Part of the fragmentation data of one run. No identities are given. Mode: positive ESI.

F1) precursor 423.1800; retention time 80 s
129.1022;50 138.0525;122 211.1053;247
227.0642;56 280.1262;46 308.1575;509
326.1320;150 378.1630;93 406.1583;96
423.1846;999

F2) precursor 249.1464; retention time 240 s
84.9601;355 125.9865;102 137.0592;67
143.9974;221 165.0922;59 221.1551;89
249.1459;999

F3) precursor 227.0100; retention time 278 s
90.9767;14 155.0603;16 156.0681;503
164.0261;89 191.0370;999 192.0447;326
227.0138;585

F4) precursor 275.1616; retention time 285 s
80.9481;77 88.0756;46 257.2687;58
275.1622;999

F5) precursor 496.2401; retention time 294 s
124.9377;86 167.9797;319 184.0735;11
185.9905;17 263.8073;11 435.1882;999
453.2020;11 496.2407;411

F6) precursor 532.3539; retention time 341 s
119.0857;347 120.0886;85 263.0462;97
319.1083;374 375.1726;999 385.4689;60
431.2351;481 487.3000;433 526.6035;66
532.3556;342

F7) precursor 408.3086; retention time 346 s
81.0187;948 94.0264;432 150.0889;173
164.1045;211 178.1202;196 192.1358;158
206.1514;163 236.1620;316 250.1776;999
266.1719;145

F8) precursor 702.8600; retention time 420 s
90.9767;410 158.9642;570 226.9516;999
227.2005;57 261.2401;14 294.9384;55
309.2913;13 362.9259;212 424.1632;14
430.9129;25

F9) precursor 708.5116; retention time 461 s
111.0478;25 200.9525;53 217.2379;23
383.1392;211 439.2032;537 495.2655;999
551.3282;544 607.3901;531 637.0368;25
663.4539;413

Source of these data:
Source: Pseudomonas chlororaphis
Acquired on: Q Exactive
Sample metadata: medium: LB agar; genotype: wild type; time: 96 h
Title: Pseud Bac timecourse 2
